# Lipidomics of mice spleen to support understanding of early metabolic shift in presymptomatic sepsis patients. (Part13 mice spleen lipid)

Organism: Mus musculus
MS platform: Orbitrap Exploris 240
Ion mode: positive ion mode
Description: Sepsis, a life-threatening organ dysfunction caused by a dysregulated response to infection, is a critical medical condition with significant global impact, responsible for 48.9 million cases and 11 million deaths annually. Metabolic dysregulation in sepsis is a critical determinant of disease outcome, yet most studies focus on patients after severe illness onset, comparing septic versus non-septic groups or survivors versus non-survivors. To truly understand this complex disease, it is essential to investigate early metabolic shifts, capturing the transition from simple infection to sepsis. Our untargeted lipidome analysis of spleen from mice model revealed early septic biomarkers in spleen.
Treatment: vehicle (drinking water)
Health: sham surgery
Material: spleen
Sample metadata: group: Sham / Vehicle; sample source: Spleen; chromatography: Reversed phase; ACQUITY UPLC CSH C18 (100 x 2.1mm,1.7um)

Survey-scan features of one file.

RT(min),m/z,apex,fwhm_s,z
13.74,964.332,4.9e5,3,1
13.74,978.354,4.8e5,4,-
13.75,1288.065,4.3e5,3,-
13.75,730.656,2.8e5,3,-
13.75,611.628,2.4e5,14,-
13.75,748.544,2.1e5,7,-
13.75,701.525,1.8e5,5,-
13.75,760.463,1.8e5,14,-
13.76,968.316,2.0e6,5,1
13.76,945.199,1.2e6,4,1
13.76,866.664,9.5e5,5,1
13.76,931.221,8.8e5,4,1
13.76,930.220,8.6e5,4,-
13.76,929.223,7.5e5,5,-
13.76,653.572,6.4e5,4,-
13.76,1447.159,6.3e5,6,1
13.76,908.279,5.2e5,5,1
13.76,1209.280,3.2e5,10,-
13.76,716.640,2.8e5,3,-
13.76,744.671,2.4e5,3,-
13.76,476.307,2.2e5,14,-
13.76,452.395,1.8e5,14,-
13.77,889.233,1.7e6,4,1
13.77,688.612,1.5e6,4,1
13.77,680.619,1.3e6,4,1
13.77,666.604,1.2e6,4,1
13.77,1133.274,8.5e5,7,-
13.77,339.289,8.2e5,7,-
13.77,1132.273,7.4e5,7,-
13.77,1264.065,7.0e5,3,1
13.77,603.535,6.6e5,4,1
13.77,764.640,5.9e5,7,1
13.77,1024.220,4.8e5,3,1
13.77,621.546,4.5e5,4,-
13.77,711.515,3.7e5,3,-
13.77,694.633,3.6e5,4,-
13.77,817.193,3.3e5,4,-
13.77,705.497,3.2e5,3,1
13.77,819.192,3.0e5,3,-
13.77,951.285,2.4e5,3,-
13.77,242.121,2.4e5,14,-
13.77,785.571,2.2e5,7,-
13.77,828.650,2.1e5,5,-
13.77,1265.341,1.9e5,3,-
13.77,520.333,1.8e5,12,-
13.79,1446.158,4.1e5,6,-
13.79,1023.218,3.3e5,3,-
13.79,220.935,2.0e5,12,-
13.80,1114.314,5.5e5,7,1
13.80,746.327,4.3e5,3,-
13.80,228.105,3.1e5,16,-
13.80,1086.283,2.1e5,4,-
13.81,1058.256,1.8e6,6,1
13.81,848.719,3.3e5,3,-
13.81,1346.239,2.1e5,13,-
13.81,1088.284,2.0e5,3,-
13.82,868.680,1.1e6,7,1
13.82,852.685,3.6e5,7,1
13.82,566.570,1.9e5,5,-
13.83,616.564,1.8e6,4,1
13.83,620.598,1.2e6,4,-
13.83,576.572,9.9e5,4,1
13.83,642.580,8.5e5,4,1
13.83,667.671,8.3e5,4,1
13.83,774.602,5.8e5,4,1
13.83,790.656,4.7e5,4,1
13.83,602.588,4.4e5,3,-
13.83,693.688,4.0e5,3,-
13.83,1427.228,3.1e5,5,1
13.83,811.585,2.7e5,5,-
13.83,632.539,2.3e5,3,-
13.83,1197.138,2.3e5,3,1
13.83,846.719,2.0e5,3,-
13.84,1219.256,1.3e6,5,1
13.84,1204.240,1.1e6,6,1
13.84,1218.255,9.9e5,5,-
13.84,1142.221,9.6e5,4,1
13.84,1039.250,4.3e5,5,1
13.84,1372.160,3.6e5,3,1
13.84,795.611,3.4e5,5,1
13.84,696.240,3.0e5,3,-
13.84,484.384,2.6e5,14,-
13.84,697.241,2.4e5,3,-
13.84,696.650,2.3e5,5,-
13.84,894.635,2.1e5,3,-
13.84,344.228,1.9e5,14,-
13.85,1278.222,2.0e6,4,1
13.85,1264.207,2.0e6,4,1
13.85,1131.350,1.9e6,3,-
13.85,848.638,1.3e6,4,1
13.85,1259.105,1.1e6,4,1
13.85,792.670,1.0e6,3,1
13.85,1257.106,7.2e5,4,1
13.85,1244.126,5.3e5,3,1
13.85,837.682,4.4e5,4,1
13.85,1158.363,3.6e5,5,1
13.85,1161.362,3.5e5,3,-
13.85,869.754,3.4e5,3,1
13.85,1325.319,3.3e5,7,1
13.85,900.651,3.2e5,3,-
